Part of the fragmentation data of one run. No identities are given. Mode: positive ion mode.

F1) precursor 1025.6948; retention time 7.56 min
537.3930 100, 538.3904 38, 511.3007 31, 143.0138 25, 519.2673 22, 498.2802 21, 539.3835 21, 547.4869 19, 49.9222 18, 144.0145 17, 494.0359 15, 543.3777 15, 79.0385 15, 267.1118 15, 513.4449 15, 95.0994 14, 515.3363 14, 567.3244 14

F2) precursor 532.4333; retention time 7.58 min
143.0158 100, 363.1726 77, 307.1024 77, 115.0212 64, 251.0377 58, 495.3431 33, 306.9101 32, 161.0353 31, 88.9145 29, 133.0323 29, 97.1003 29, 104.9966 27, 493.3369 27, 252.0538 27, 274.7909 26, 512.2817 26, 175.0183 26, 516.1904 25

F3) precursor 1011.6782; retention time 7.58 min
537.3921 100, 538.3927 41, 497.2749 12, 539.3961 12, 495.2602 10, 496.2679 7, 498.2760 6, 518.9071 3, 349.2666 3, 540.3922 3, 441.1949 3, 519.2686 3, 475.2437 3, 65.0610 3, 539.4733 2, 495.3372 2, 404.7276 2, 534.2345 2

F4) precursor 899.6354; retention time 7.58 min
537.3924 100, 563.2254 36, 538.3972 32, 385.2330 18, 163.1106 17, 107.0498 14, 675.3522 14, 539.3954 13, 219.1733 13, 564.2327 13, 619.2751 12, 307.1142 12, 539.3829 10, 383.2849 10, 712.3014 10, 304.7937 9, 386.2599 9, 392.1813 8

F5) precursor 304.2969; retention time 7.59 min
302.2462 100, 286.2151 45, 287.2197 36, 272.1984 19, 212.2370 11, 245.1700 10, 230.1535 10, 271.1899 9, 212.1472 7, 205.1753 7, 277.1716 6, 270.1850 6, 259.1958 6, 187.0162 5, 105.8982 5, 213.2473 5, 243.2189 5, 174.1294 5

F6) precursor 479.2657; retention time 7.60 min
479.2675 100, 251.0455 29, 252.0501 17, 253.0437 11, 308.1089 10, 307.1051 7, 365.1822 7, 309.1060 4, 476.3220 4, 364.1812 4, 235.0443 4, 363.1694 3, 251.7160 3, 138.1400 3, 281.2955 3, 477.4501 3, 164.9328 3, 133.1034 3

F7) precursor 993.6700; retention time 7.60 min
537.3931 100, 479.2675 59, 538.3957 31, 363.1702 31, 480.2686 17, 364.1734 13, 143.0127 12, 419.2307 11, 307.1070 10, 539.3951 9, 519.2585 7, 420.2357 7, 476.3002 6, 115.0207 5, 308.1152 5, 520.2608 4, 329.2108 4, 475.2908 3

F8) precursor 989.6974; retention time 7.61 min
363.1704 100, 537.3942 64, 419.2319 59, 479.2677 48, 307.1078 24, 364.1717 23, 143.0144 17, 475.2932 16, 420.2355 15, 538.3951 15, 519.2592 12, 251.0443 10, 115.0209 9, 308.1067 9, 329.2148 8, 480.2702 7, 161.0303 6, 476.3374 5

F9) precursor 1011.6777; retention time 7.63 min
537.3917 100, 538.3965 43, 539.3969 18, 497.2809 9, 519.2607 7, 495.2580 7, 498.2829 6, 499.3801 5, 496.2617 5, 363.1640 4, 563.2227 4, 499.4120 4, 538.2280 4, 495.6916 4, 290.3098 4, 503.3607 3, 419.2403 3, 500.2753 3

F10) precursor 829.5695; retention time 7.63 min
755.5004 100, 756.4982 61, 754.4852 44, 757.4937 42, 773.5023 34, 243.1368 31, 717.4535 30, 519.2632 24, 145.0098 23, 829.5723 22, 727.5035 22, 740.4873 21, 329.1042 19, 717.4418 19, 538.3988 18, 92.0096 17, 308.1142 17, 688.4829 17

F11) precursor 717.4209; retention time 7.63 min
497.2728 100, 498.2774 20, 499.2549 19, 151.1151 17, 441.2018 16, 714.4561 16, 243.1382 14, 138.1003 13, 234.9712 13, 240.1433 13, 239.1665 12, 246.1824 12, 545.8765 12, 675.4162 12, 499.2903 12, 194.1600 12, 364.1823 12, 537.3925 12

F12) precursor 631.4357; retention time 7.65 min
631.4359 100, 497.2818 14, 425.8047 13, 375.8206 13, 122.0972 12, 557.3761 12, 178.0941 11, 529.2686 11, 629.5428 11, 628.7608 11, 497.2524 11, 586.4421 11, 135.1134 10, 223.0566 10, 468.2794 10, 204.9844 10, 505.0770 10, 283.0611 10

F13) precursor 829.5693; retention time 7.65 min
755.4959 100, 757.5023 71, 717.4521 47, 829.5696 34, 318.2086 29, 756.5150 28, 314.1739 26, 718.4401 26, 569.2946 24, 687.4315 23, 719.4321 21, 773.4724 21, 729.4498 19, 610.1747 18, 755.5594 18, 718.9891 18, 754.4847 18, 537.4075 17

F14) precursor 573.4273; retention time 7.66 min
573.4333 100, 143.0139 34, 168.9382 32, 409.1350 31, 571.4034 28, 177.1365 28, 240.9618 26, 533.3699 24, 95.0862 22, 466.3819 20, 189.0304 19, 282.2279 18, 165.1350 18, 158.1061 17, 315.3321 16, 316.1915 16, 547.4262 16, 109.0988 16

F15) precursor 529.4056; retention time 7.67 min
529.4037 100, 143.0170 50, 275.1197 20, 526.8491 17, 391.4013 14, 187.1442 13, 140.8529 13, 250.8266 12, 526.5339 12, 131.0745 12, 165.1554 12, 527.3517 12, 199.1534 12, 172.1417 11, 398.2312 11, 177.1100 11, 296.2337 11, 482.3207 11

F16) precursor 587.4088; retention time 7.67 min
587.4137 100, 219.1766 31, 519.2654 28, 255.1001 27, 520.2625 23, 143.0130 21, 585.5367 21, 519.2709 20, 305.1726 20, 414.3987 20, 162.9452 19, 545.2629 19, 567.4393 19, 317.1762 18, 109.1050 18, 584.8670 18, 550.4386 17, 199.1674 17

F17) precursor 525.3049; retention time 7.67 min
275.1135 100, 525.3037 87, 481.2837 46, 276.1086 41, 499.9238 40, 522.6015 37, 483.3572 34, 342.2386 32, 135.1111 30, 323.2022 30, 296.2406 29, 439.4284 29, 473.4058 28, 247.2414 27, 133.0828 27, 401.0522 27, 509.4566 27, 178.1339 26

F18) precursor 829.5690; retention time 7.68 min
755.5010 100, 756.5024 85, 740.4573 56, 756.4927 51, 715.4261 44, 754.5038 43, 339.4020 40, 687.4274 38, 773.5067 34, 110.1073 33, 263.1966 31, 336.3325 30, 716.4509 30, 829.5685 29, 178.0755 28, 298.1466 27, 405.3967 27, 293.3018 26

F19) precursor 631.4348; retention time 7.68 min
631.4362 100, 283.0477 21, 441.2076 19, 357.0847 17, 257.2057 17, 629.4247 16, 240.9335 16, 226.0421 15, 623.6407 15, 282.0373 15, 299.0563 15, 497.2785 15, 571.3480 15, 275.0648 15, 628.7658 15, 394.2337 14, 539.4318 14, 185.1104 13

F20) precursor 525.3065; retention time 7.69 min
275.1154 100, 525.3010 84, 229.1566 69, 523.2824 47, 285.6957 34, 523.1458 33, 230.1512 32, 261.2466 30, 337.2163 29, 243.9240 28, 523.4964 28, 439.3990 27, 184.8856 27, 228.1356 27, 137.1290 25, 174.1373 25, 260.1989 25, 522.3792 25

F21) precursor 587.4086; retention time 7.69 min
587.4116 100, 584.8668 20, 519.2592 14, 585.4349 14, 204.0592 13, 265.1828 13, 585.5505 13, 521.2658 12, 195.0958 12, 343.1965 11, 563.3785 11, 584.4746 11, 474.2938 11, 537.8334 11, 123.0944 10, 375.3499 10, 408.1905 10, 562.8212 10

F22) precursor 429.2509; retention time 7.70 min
293.1241 100, 187.0733 32, 160.1095 31, 287.3128 30, 229.1920 29, 427.1775 29, 138.1050 27, 187.1414 26, 183.1064 26, 191.0910 26, 356.1443 26, 182.0253 25, 123.1142 24, 298.0520 24, 314.1732 24, 294.1357 23, 403.2514 22, 124.1167 21

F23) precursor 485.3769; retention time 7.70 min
485.3797 100, 258.2025 21, 198.1350 19, 98.9932 17, 177.1660 17, 111.0282 16, 130.0692 16, 329.2053 16, 269.2040 15, 261.2240 15, 312.3174 15, 326.1644 15, 482.4255 14, 147.1191 14, 154.0777 14, 302.2658 14, 186.1326 13, 478.2378 13

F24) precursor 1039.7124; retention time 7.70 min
537.3989 100, 538.3939 56, 539.4155 28, 240.7265 19, 370.1010 17, 525.3012 17, 111.1163 16, 252.8606 15, 383.3550 15, 529.1906 15, 302.1516 14, 840.2365 14, 304.9292 14, 714.9704 14, 422.3780 13, 527.4978 13, 607.4096 13, 976.5726 13

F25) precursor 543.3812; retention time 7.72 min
543.3846 100, 219.0146 14, 193.1934 13, 197.0859 13, 218.9792 12, 361.7215 11, 111.1184 11, 147.1195 11, 236.9525 11, 264.8168 11, 233.1868 10, 259.1630 10, 455.2436 10, 467.2980 10, 180.9422 10, 282.1945 10, 461.3879 10, 541.5063 10

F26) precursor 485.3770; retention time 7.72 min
485.3798 100, 149.1287 36, 483.3732 33, 171.1101 28, 199.1534 27, 357.1895 27, 482.2903 26, 137.0964 24, 435.3907 24, 429.6743 23, 121.0953 22, 145.1154 22, 153.1724 22, 226.9468 22, 136.0706 21, 482.2596 21, 93.0723 21, 219.1737 21

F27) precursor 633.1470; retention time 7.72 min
633.1501 100, 357.0630 52, 631.4368 48, 568.4877 26, 184.8874 25, 275.1177 22, 264.2018 22, 630.0798 22, 117.0837 22, 226.9498 22, 631.0738 21, 281.0455 21, 282.2747 21, 329.0899 21, 227.0428 20, 252.1270 20, 361.0215 20, 630.5856 20

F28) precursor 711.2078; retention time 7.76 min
711.2079 100, 514.1949 91, 302.9752 60, 512.1671 39, 289.9876 38, 346.0102 36, 450.2642 31, 304.9734 30, 343.9958 26, 291.0042 26, 282.0768 26, 516.2059 24, 299.9906 23, 512.1947 22, 708.9674 21, 242.9749 21, 261.9341 21, 349.0173 21

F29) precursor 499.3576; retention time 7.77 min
499.3617 100, 497.2775 30, 497.3766 24, 441.2074 20, 328.3066 19, 415.4770 19, 221.0220 18, 138.1330 16, 276.7806 16, 268.1534 16, 325.9954 16, 114.0963 16, 263.1577 16, 219.2000 15, 270.9998 15, 150.1330 14, 479.4006 14, 203.1759 13

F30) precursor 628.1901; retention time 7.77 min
223.0648 100, 225.0442 93, 266.9948 72, 355.0721 72, 207.0332 66, 357.0695 61, 285.0031 55, 282.0515 52, 281.0499 50, 283.0427 41, 356.0571 39, 299.0603 39, 300.0717 36, 286.0122 36, 267.9979 36, 371.1011 33, 341.0286 33, 301.0684 32

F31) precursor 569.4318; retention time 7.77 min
567.3674 100, 530.3529 45, 307.2039 41, 363.2577 41, 445.1964 41, 135.1133 39, 343.1301 36, 153.0172 34, 513.2595 34, 157.1042 34, 232.1756 34, 284.2643 34, 120.0854 32, 567.5670 32, 142.1360 32, 199.1645 32, 530.3072 32, 159.0208 31

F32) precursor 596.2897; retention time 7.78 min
596.2893 100, 497.2771 16, 122.0916 7, 593.3719 6, 310.3143 5, 498.2803 5, 291.1046 4, 441.2052 4, 147.1120 4, 204.1387 4, 228.1084 4, 473.3490 4, 122.1160 4, 108.0762 4, 465.2559 4, 490.0529 3, 226.7816 3, 258.2951 3

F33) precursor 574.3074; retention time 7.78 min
116.0161 100, 445.1862 86, 203.1080 64, 242.9848 60, 347.1747 58, 100.0156 51, 240.9600 51, 291.1033 44, 147.1163 41, 361.1336 41, 259.1723 38, 487.1980 38, 489.2162 37, 544.2673 36, 283.0038 35, 543.2603 34, 455.2302 32, 235.1785 31

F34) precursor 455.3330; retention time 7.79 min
455.3337 100, 131.0827 21, 393.1117 19, 196.1061 18, 106.0804 17, 274.2630 17, 71.0595 17, 202.1671 17, 325.1621 17, 184.8855 16, 207.1127 16, 259.2011 16, 187.0650 15, 345.1659 14, 365.8285 14, 412.2698 14, 413.2769 14, 453.3848 14

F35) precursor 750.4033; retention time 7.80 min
711.3777 100, 709.3814 85, 710.3820 64, 747.5178 51, 712.3793 50, 686.4366 49, 695.3439 35, 537.3900 32, 693.3426 29, 539.4128 25, 175.1208 25, 283.2550 22, 379.1691 22, 451.1118 22, 730.4655 21, 385.2471 21, 473.1455 20, 495.3235 20

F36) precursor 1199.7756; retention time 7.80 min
537.3919 100, 1199.7764 51, 538.3981 48, 537.3143 37, 1197.7679 33, 685.4344 30, 538.3193 23, 1196.7561 18, 533.3144 18, 257.7292 14, 539.3193 14, 294.9502 13, 699.1931 13, 621.1027 13, 488.3449 13, 540.3876 13, 598.2806 13, 570.3726 12

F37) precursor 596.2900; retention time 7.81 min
596.2901 100, 311.2981 20, 497.2905 19, 594.4995 16, 122.0938 15, 116.0178 15, 310.3086 14, 120.0985 14, 171.8911 14, 496.9952 14, 117.0858 13, 122.0037 13, 321.2620 13, 594.3674 13, 137.9974 13, 150.0989 13, 184.8919 13, 385.1497 13

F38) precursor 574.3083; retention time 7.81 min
537.2999 100, 543.2683 64, 116.0145 59, 147.1161 45, 361.1419 36, 473.2498 35, 242.9936 34, 389.1305 34, 203.1080 32, 233.2688 32, 553.4498 30, 445.1981 29, 259.1581 29, 446.1966 29, 131.0833 28, 353.1831 28, 178.1631 28, 360.3032 27

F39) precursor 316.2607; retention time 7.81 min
316.2619 100, 300.2299 79, 230.1538 25, 286.2037 19, 107.0689 18, 171.1065 14, 181.0760 14, 262.0565 14, 244.0795 13, 174.0900 13, 222.0885 13, 302.2427 12, 109.0655 12, 130.8672 12, 260.0559 12, 141.0195 12, 300.0918 12, 127.1597 12

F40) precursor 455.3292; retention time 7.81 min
455.3295 100, 190.0150 68, 208.0304 39, 404.0272 31, 410.3367 29, 343.0085 27, 133.0644 27, 275.2629 25, 372.0300 24, 400.4784 23, 133.0966 22, 189.9921 22, 200.0728 22, 192.0149 22, 433.2848 22, 49.0638 21, 113.9901 21, 392.2443 20

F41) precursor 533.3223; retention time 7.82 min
291.0782 100, 531.4672 59, 363.1840 55, 329.0874 51, 126.0265 50, 197.0355 48, 123.0921 47, 144.0192 47, 340.6718 46, 160.1523 45, 200.1263 45, 438.2108 43, 330.1088 42, 437.2780 42, 444.8144 42, 143.0142 42, 369.3777 42, 347.1393 41

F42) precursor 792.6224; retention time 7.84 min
219.1735 100, 569.4272 60, 163.1121 34, 570.4435 33, 417.0610 27, 208.0363 27, 135.1181 24, 215.1262 23, 221.1779 23, 203.1449 22, 189.2357 21, 537.3538 21, 305.1310 20, 236.2024 20, 183.1739 19, 476.3032 19, 502.8475 19, 514.3698 18

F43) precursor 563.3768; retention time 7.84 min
186.0462 100, 561.3973 81, 405.9901 75, 137.0988 69, 389.0385 67, 115.0530 66, 355.9530 60, 407.0375 57, 389.9969 55, 404.0474 54, 345.9937 52, 375.0032 52, 361.2598 51, 495.5190 49, 333.8442 48, 529.3832 48, 280.1386 39, 389.2426 39

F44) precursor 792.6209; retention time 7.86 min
219.1734 100, 569.4243 29, 513.3552 23, 163.1032 21, 277.1749 20, 699.9991 19, 789.0191 19, 157.1016 18, 177.0914 17, 231.1215 16, 615.1996 16, 237.1331 15, 129.9830 15, 541.6992 14, 363.2691 14, 569.4655 14, 229.0806 13, 220.1732 13

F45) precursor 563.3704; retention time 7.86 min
563.3777 100, 561.4001 44, 560.4099 25, 290.1877 18, 111.0428 17, 151.0759 17, 123.1120 16, 400.3111 16, 185.8829 15, 347.8174 15, 208.1338 14, 310.3051 14, 523.3904 14, 203.1845 14, 219.0911 14, 479.9456 14, 503.4142 14, 207.0498 14

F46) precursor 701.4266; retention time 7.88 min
701.4327 100, 158.9683 41, 646.3677 36, 699.4286 33, 394.2497 31, 645.3588 29, 552.3598 27, 691.4529 26, 421.2093 23, 142.1528 23, 374.0442 21, 210.1027 21, 416.2364 21, 526.3972 21, 588.2850 21, 132.0745 20, 473.4623 20, 527.2606 20

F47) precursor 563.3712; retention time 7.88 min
563.3750 100, 149.1277 35, 561.3849 35, 309.2159 28, 207.2161 26, 527.2971 24, 399.1892 22, 291.1139 22, 338.1017 22, 471.3556 22, 197.0831 21, 281.1590 21, 111.9909 20, 302.1173 20, 355.2099 20, 419.2141 20, 552.1447 20, 150.1234 20

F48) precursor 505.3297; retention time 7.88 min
505.3312 100, 503.4131 31, 133.1105 18, 285.1815 17, 283.2621 16, 252.8830 16, 276.8868 16, 345.7531 15, 373.3900 14, 503.3289 14, 111.1143 14, 159.0938 13, 190.1212 13, 184.8884 13, 289.0768 13, 301.1563 12, 185.8857 12, 313.6803 12

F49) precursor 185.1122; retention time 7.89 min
171.0884 100, 170.0870 79, 145.0818 64, 103.0542 57, 59.9422 56, 116.9674 51, 142.0674 48, 113.9689 47, 131.0586 45, 155.0540 45, 129.0702 44, 105.0724 43, 169.0741 43, 114.9485 42, 100.9506 40, 116.9846 40, 128.9617 39, 148.9600 33

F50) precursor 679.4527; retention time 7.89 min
643.9065 100, 342.2499 89, 399.1301 89, 551.3107 87, 607.3928 81, 677.4510 79, 545.5002 76, 176.1419 74, 248.2077 71, 333.1209 71, 626.3727 71, 624.3569 70, 677.9329 70, 623.3652 69, 528.5319 66, 239.0897 64, 455.2000 64, 72.9614 63

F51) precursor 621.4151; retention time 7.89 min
621.4136 100, 501.3714 43, 240.9609 42, 340.3599 41, 568.2126 34, 619.5620 33, 619.7354 31, 144.9284 30, 123.1143 27, 175.0158 27, 265.9647 27, 618.8240 26, 618.9330 26, 619.4164 26, 117.0815 26, 475.1398 26, 525.2972 26, 285.2857 25

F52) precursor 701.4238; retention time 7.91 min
701.4304 100, 645.3761 49, 699.4378 24, 228.9993 16, 337.1508 16, 83.8884 14, 191.0939 14, 457.1609 14, 117.0919 14, 385.1851 14, 671.4271 14, 661.5583 13, 133.0852 13, 646.3607 13, 329.2362 13, 414.2328 12, 481.2898 12, 647.3612 12

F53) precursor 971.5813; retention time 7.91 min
897.5104 100, 898.5164 62, 896.5009 31, 859.4493 23, 858.4522 21, 869.5142 21, 899.5126 18, 537.3940 17, 857.4589 16, 900.5253 13, 953.5715 11, 551.4105 11, 860.4625 11, 915.5074 11, 881.4926 11, 938.5812 10, 842.5031 10, 829.4439 9

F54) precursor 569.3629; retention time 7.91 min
569.3634 100, 567.4474 66, 133.1013 61, 537.3094 50, 382.7397 48, 526.4198 48, 497.2782 42, 528.4128 42, 189.1317 40, 567.4637 40, 567.3530 39, 168.1359 38, 565.3979 37, 131.0768 36, 449.3176 36, 202.1192 35, 522.4135 35, 141.1554 35

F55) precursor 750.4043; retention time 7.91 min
709.3792 100, 711.3796 55, 710.3839 51, 712.3980 28, 497.2780 23, 693.3533 17, 712.3615 16, 330.2283 16, 122.0983 15, 582.7800 15, 251.1326 14, 161.1135 14, 374.0479 14, 528.3304 14, 274.1744 14, 489.1684 14, 329.2335 13, 335.0563 13

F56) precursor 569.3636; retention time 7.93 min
569.3682 100, 567.3705 47, 567.4849 40, 369.2010 38, 380.0498 31, 419.7357 30, 179.1101 30, 187.0652 30, 174.0901 28, 460.2555 27, 128.9616 26, 528.4126 26, 504.4822 25, 122.1115 23, 475.8210 23, 518.8074 23, 438.3026 23, 143.0773 22

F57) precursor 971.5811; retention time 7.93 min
938.5826 100, 971.5839 86, 939.5832 39, 897.5142 39, 940.5888 28, 734.4381 25, 677.3965 24, 869.5164 24, 733.4139 20, 443.2390 19, 473.2534 19, 735.4389 18, 898.5151 16, 752.4422 16, 720.4315 15, 694.3729 15, 858.4121 15, 896.4941 15

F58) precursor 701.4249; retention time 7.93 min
701.4336 100, 645.3669 45, 646.3561 22, 699.4481 20, 253.1329 14, 576.0438 13, 81.9617 12, 190.9013 11, 693.2226 11, 686.5781 10, 207.1472 10, 576.3065 10, 657.5455 10, 699.5254 10, 217.1393 10, 606.2919 10, 184.8965 9, 699.4896 9

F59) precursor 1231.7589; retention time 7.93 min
1231.7634 100, 1198.7668 94, 1199.7697 76, 427.2279 42, 1200.7731 41, 685.4251 34, 994.6048 29, 703.4330 28, 569.3658 25, 1157.6841 25, 937.5646 21, 938.5330 21, 704.4293 20, 993.6100 18, 631.3936 18, 571.3623 18, 687.4199 18, 1156.7059 17

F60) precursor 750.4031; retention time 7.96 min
709.3785 100, 710.3823 45, 711.3749 28, 693.3478 22, 693.3149 19, 694.3409 14, 712.3819 13, 708.8525 12, 76.0901 11, 158.9656 10, 446.7137 10, 174.1346 9, 537.3533 9, 189.1534 9, 279.1998 9, 205.0926 9, 309.2646 9, 131.9120 8

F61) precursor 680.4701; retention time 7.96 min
551.3269 100, 495.2622 79, 677.4735 63, 607.3881 50, 383.1441 49, 552.3421 47, 439.1980 42, 608.3900 41, 680.4671 41, 678.4443 40, 497.2726 39, 496.2654 37, 664.4688 30, 537.3903 26, 348.1329 25, 516.8370 25, 384.6654 24, 441.2306 24

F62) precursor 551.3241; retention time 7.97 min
551.3264 100, 547.5424 10, 511.3630 9, 133.0920 8, 317.0485 8, 177.9532 8, 283.1681 8, 203.9029 8, 369.3241 7, 519.3787 7, 298.3445 7, 268.9265 7, 277.1980 7, 505.3541 7, 549.6168 7, 286.7935 7, 414.2406 7, 508.3638 7

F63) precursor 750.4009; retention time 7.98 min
709.3799 100, 710.3855 81, 711.3813 43, 693.3555 32, 712.3771 24, 567.3300 15, 387.2090 14, 695.3381 14, 713.3898 13, 747.5118 11, 554.3773 11, 696.3599 11, 747.1282 11, 694.3270 11, 371.1508 10, 373.2198 10, 720.3236 10, 487.1842 9

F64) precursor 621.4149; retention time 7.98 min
621.4175 100, 577.4297 41, 618.4665 33, 619.3727 28, 409.2689 25, 618.4175 24, 551.3195 22, 112.0540 22, 228.1897 21, 300.8073 21, 365.2693 20, 619.4730 19, 614.0104 18, 257.0556 18, 559.4453 18, 371.2391 17, 449.0768 17, 574.8785 17

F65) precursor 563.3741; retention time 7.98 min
563.3768 100, 560.3847 30, 561.3832 30, 322.1492 29, 523.3988 29, 525.3925 26, 519.3532 26, 158.9556 26, 285.1913 24, 252.1363 23, 393.3725 23, 283.2150 23, 369.3088 23, 123.1152 22, 226.9407 20, 161.1311 20, 527.2692 20, 272.1380 19

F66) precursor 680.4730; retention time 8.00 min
495.2622 100, 551.3243 83, 439.2043 47, 607.3847 42, 496.2677 40, 552.3333 37, 383.1405 26, 608.3922 23, 440.2038 22, 441.2087 22, 363.1741 15, 158.8503 14, 429.2039 13, 678.7775 13, 434.2410 12, 494.4207 12, 374.0979 12, 384.1544 11

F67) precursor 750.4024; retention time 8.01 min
709.3794 100, 710.3821 39, 711.3801 38, 693.3490 23, 694.3531 20, 712.3834 16, 685.4351 13, 653.3327 10, 694.6331 10, 372.2792 9, 655.3069 8, 371.8032 8, 433.1301 8, 710.0669 8, 659.4404 7, 615.3134 7, 631.4392 7, 537.3721 7

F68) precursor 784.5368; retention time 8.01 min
393.2964 100, 413.2644 64, 394.2991 30, 414.2674 29, 122.0961 25, 495.2689 13, 301.1384 12, 124.0853 10, 395.3018 6, 281.1657 6, 395.3602 5, 551.3282 5, 415.2663 4, 607.3932 4, 307.0949 4, 218.1024 3, 782.5269 3, 440.2048 3

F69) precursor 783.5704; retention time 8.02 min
393.2965 100, 413.2645 59, 394.2977 26, 414.2697 14, 122.0958 9, 301.1399 8, 395.3026 4, 123.0909 3, 415.2708 3, 124.0880 3, 189.0158 2, 281.1760 2, 551.3350 2, 413.3311 2, 495.2906 1, 439.2006 1, 190.0152 1, 781.5312 1

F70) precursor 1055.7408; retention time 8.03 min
685.4337 100, 393.2957 55, 686.4362 49, 394.2985 17, 687.4388 13, 395.3018 3, 688.4438 1, 281.1696 1, 703.4387 1, 686.9374 1

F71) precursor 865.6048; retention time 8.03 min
495.2973 100, 393.2968 45, 496.3019 33, 394.2977 14, 497.3087 7, 865.6046 4, 395.2973 4, 395.3292 4, 202.1277 3, 452.7033 3, 271.2327 3, 304.7730 3, 337.2421 3, 351.2745 3, 446.9539 3, 147.0905 3, 252.8892 3, 208.1080 2

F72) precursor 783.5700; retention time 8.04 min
393.2938 100, 413.2617 88, 122.0952 64, 394.2993 35, 414.2671 31, 124.0867 21, 495.2690 7, 607.3942 7, 383.1361 7, 107.9625 7, 123.0933 6, 608.3827 6, 302.1379 6, 281.1718 5, 301.1373 5, 663.4416 5, 395.2952 5, 551.3286 5

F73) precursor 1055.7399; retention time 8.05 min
685.4330 100, 393.2950 50, 686.4379 44, 394.2973 14, 687.4406 13, 395.3019 4, 149.0227 3, 685.3198 2, 686.0828 2, 178.1764 2, 282.1733 2, 504.9875 2, 551.1860 2, 396.3067 2, 397.2863 2, 684.3062 2, 258.9932 2, 429.3359 2

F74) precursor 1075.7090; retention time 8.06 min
685.4368 100, 686.4355 54, 413.2677 37, 687.4417 19, 301.1410 12, 414.2652 11, 415.2906 7, 411.3138 7, 685.2124 7, 414.3703 6, 415.2488 6, 412.3076 6, 685.6449 5, 595.2423 5, 301.1803 5, 554.7009 4, 408.0941 4, 688.4432 4

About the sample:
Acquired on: maXis
Extract: methanol
Dose: 10 µM
Run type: standard
Project: NIH Pharmacologically Active Library
